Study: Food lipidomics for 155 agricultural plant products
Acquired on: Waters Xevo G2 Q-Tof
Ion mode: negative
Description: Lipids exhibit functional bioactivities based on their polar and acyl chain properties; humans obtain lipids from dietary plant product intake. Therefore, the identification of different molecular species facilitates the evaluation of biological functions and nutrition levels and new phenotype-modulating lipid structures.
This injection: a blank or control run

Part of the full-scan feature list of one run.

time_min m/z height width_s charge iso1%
7.80 243.901 3.3e2 3 - -
7.81 107.028 1.7e2 2 - -
7.81 123.055 1.3e2 3 - -
7.81 162.838 2.0e2 4 - -
7.81 231.940 1.2e2 2 - -
7.82 107.021 1.5e2 2 - -
7.82 318.711 8.3e1 2 - -
7.82 144.880 3.4e2 2 - -
7.82 324.727 1.1e2 2 - -
7.84 122.037 2.0e2 2 - -
7.84 162.842 1.5e2 1 - -
7.84 106.043 1.3e2 3 - -
7.84 146.968 3.8e2 2 - -
7.84 219.847 3.2e2 3 - -
7.84 142.884 2.7e2 3 - -
7.84 100.934 2.7e2 4 - -
7.84 216.883 1.6e2 2 - -
7.85 144.886 2.7e2 2 - -
7.85 199.807 2.0e2 5 - -
7.85 134.039 1.9e2 1 - -
7.85 136.050 1.2e2 2 - -
7.86 195.816 2.3e2 1 - -
7.86 107.026 1.6e2 3 - -
7.86 123.055 1.5e2 4 - -
7.87 197.811 3.8e2 3 - -
7.87 148.052 2.4e2 2 - -
7.87 257.825 2.0e2 2 - -
7.88 219.851 3.0e2 1 - -
7.88 130.041 1.7e2 2 - -
7.88 245.894 1.6e2 2 - -
7.88 121.039 1.4e2 2 - -
7.88 142.046 1.1e2 3 - -
7.88 428.634 1.8e2 1 - -
7.89 102.937 8.7e1 2 - -
7.90 669.447 8.3e1 2 - -
7.90 195.811 3.3e2 6 - -
7.91 161.895 8.1e1 2 - -
7.91 221.846 2.6e2 8 - -
7.91 139.009 1.1e2 3 - -
7.92 137.012 1.1e2 5 - -
7.92 318.720 1.4e2 2 - -
7.93 257.827 2.0e2 2 - -
7.93 197.804 1.9e2 2 - -
7.93 245.900 1.9e2 2 - -
7.94 142.884 3.1e2 2 - -
7.94 318.723 1.5e2 3 - -
7.94 319.226 1.2e2 2 - -
7.94 130.993 8.6e1 2 - -
7.94 324.718 1.5e2 2 - -
7.95 187.943 3.1e2 2 - -
7.95 134.038 2.1e2 2 - -
7.95 119.947 1.5e2 3 - -
7.96 148.052 2.9e2 1 - -
7.96 111.013 2.0e2 2 - -
7.96 157.929 1.0e2 2 - -
7.96 100.934 3.9e2 3 - -
7.97 199.803 1.5e2 2 - -
7.97 121.044 1.5e2 2 - -
7.97 162.896 8.2e1 2 - -
7.97 695.462 2.7e2 2 - -
7.98 151.055 8.2e1 2 - -
7.98 322.715 3.3e2 4 - -
7.99 162.840 1.3e2 2 - -
7.99 221.843 3.4e2 2 - -
7.99 137.035 1.7e2 3 - -
8.00 182.838 2.0e2 3 - -
8.00 119.947 1.4e2 1 - -
8.01 243.901 3.0e2 2 - -
8.01 146.033 2.1e2 1 - -
8.02 109.044 4.0e2 1 - -
8.02 221.847 2.8e2 2 - -
8.02 146.882 1.0e2 2 - -
8.02 130.041 6.5e1 2 - -
8.03 136.055 1.6e2 1 - -
8.03 430.633 1.2e2 1 - -
8.03 158.973 2.9e2 2 - -
8.04 100.934 2.8e2 2 - -
8.04 162.836 9.3e1 4 - -
8.04 189.860 2.5e2 1 - -
8.04 188.861 8.1e1 3 - -
8.05 231.934 1.9e2 2 - -
8.05 255.821 2.4e2 3 - -
8.05 137.041 2.2e2 1 - -
8.05 430.624 2.0e2 2 - -
8.05 187.937 1.6e2 1 - -
8.07 218.875 1.6e2 3 - -
8.07 160.892 8.1e1 2 - -
8.07 137.034 1.8e2 3 - -
8.07 191.020 1.7e2 2 - -
8.07 121.040 1.1e2 2 - -
8.08 107.026 2.8e2 2 - -
8.09 324.711 2.4e2 3 - -
8.09 136.055 1.9e2 3 - -
8.10 146.883 1.7e2 2 - -
8.10 119.027 8.6e1 2 - -
8.11 130.051 1.5e2 3 - -
8.11 191.859 9.7e1 1 - -
8.11 324.717 1.7e2 4 - -
8.12 100.934 2.6e2 2 - -
8.12 257.821 1.4e2 3 - -
8.12 121.038 2.2e2 2 - -
8.13 139.011 1.2e2 3 - -
8.13 182.838 3.5e2 2 - -
8.13 320.712 2.5e2 2 - -
8.13 255.825 1.4e2 2 - -
8.14 189.859 2.6e2 1 - -
8.14 320.718 3.3e2 4 - -
8.14 134.035 1.9e2 3 - -
8.15 221.846 3.2e2 1 - -
8.15 146.964 2.8e2 3 - -
8.15 158.976 2.5e2 4 - -
8.15 137.010 2.3e2 2 - -
8.15 130.043 1.5e2 2 - -
8.15 100.937 4.0e2 2 - -
8.15 146.976 2.2e2 1 - -
8.16 243.899 3.4e2 3 - -
8.16 127.053 5.5e1 2 - -
8.16 219.847 2.6e2 3 - -
8.16 138.021 7.3e1 2 - -
8.16 255.818 3.1e2 1 - -
8.17 197.812 3.5e2 4 - -
8.17 107.026 1.6e2 1 - -
8.17 288.758 7.5e1 2 - -
8.18 136.051 1.1e2 2 - -
8.18 318.721 2.8e2 2 - -
8.18 195.813 2.1e2 3 - -
8.18 324.725 2.1e2 3 - -
8.18 125.037 1.7e2 1 - -
8.18 124.053 9.5e1 4 - -
8.18 135.050 9.1e1 2 - -
8.18 142.045 7.5e1 2 - -
8.19 142.883 2.4e2 2 - -
8.20 106.041 1.1e2 2 - -
8.22 146.971 3.7e2 2 - -
8.22 134.037 1.4e2 1 - -
8.22 245.896 1.0e2 2 - -
8.22 142.886 1.9e2 2 - -
8.23 130.041 2.2e2 2 - -
8.23 123.056 1.7e2 2 - -
8.23 324.709 1.8e2 2 - -
8.23 182.839 1.4e2 3 - -
8.24 195.808 2.9e2 2 - -
8.24 162.838 2.0e2 2 - -
8.24 318.714 1.6e2 2 - -
8.24 100.935 3.9e2 1 - -
8.25 197.811 2.7e2 2 - -
8.25 129.021 1.2e2 2 - -
8.26 243.898 2.7e2 4 - -
8.26 134.042 1.1e2 2 - -
8.26 162.897 7.1e1 2 - -
8.27 319.227 1.7e2 1 - -
8.27 255.820 3.2e2 1 - -
8.28 257.821 1.8e2 1 - -
8.28 322.710 3.9e2 1 - -
8.28 112.999 1.3e2 1 - -
8.29 142.883 2.3e2 5 - -
8.29 121.044 2.0e2 2 - -
8.29 139.005 1.3e2 3 - -
8.30 146.040 1.1e2 3 - -
8.30 182.839 2.4e2 3 - -
8.30 319.230 1.3e2 2 - -
8.30 157.936 3.0e2 2 - -
8.30 697.465 2.0e2 1 - -
8.30 494.103 1.1e2 2 - -
8.31 109.037 3.6e2 4 - -
8.31 158.978 2.8e2 4 - -
8.31 300.205 1.0e2 2 - -
8.32 144.883 4.0e2 3 - -
8.32 124.053 2.1e2 1 - -
8.33 106.041 1.3e2 3 - -
8.33 146.878 7.2e1 2 - -
8.34 492.112 1.3e2 2 - -
8.34 231.936 1.0e2 2 - -
8.35 221.840 2.7e2 1 - -
8.35 122.024 6.8e1 1 - -
8.36 119.948 2.5e2 2 - -
8.36 109.042 3.3e2 1 - -
8.36 221.847 2.2e2 2 - -
8.37 142.879 1.6e2 4 - -
8.37 322.718 3.8e2 2 - -
8.37 181.935 2.7e2 2 - -
8.37 160.842 9.8e1 2 - -
8.37 168.997 8.0e1 2 - -
8.38 134.038 1.8e2 3 - -
8.38 137.009 7.2e1 1 - -
8.38 245.901 1.1e2 2 - -
8.38 255.822 1.5e2 2 - -
8.38 135.024 8.1e1 2 - -
8.39 137.039 3.0e2 1 - -
8.39 158.982 2.7e2 2 - -
8.39 182.841 2.0e2 3 - -
8.39 243.898 1.8e2 2 - -
8.40 148.051 1.2e2 3 - -
8.40 130.040 8.5e1 2 - -
8.40 485.279 1.8e2 1 - -
8.40 139.006 1.1e2 3 - -
8.41 191.019 2.2e2 2 - -
8.41 221.836 1.6e2 3 - -
8.41 168.062 1.3e2 2 - -
8.42 148.057 2.4e2 2 - -
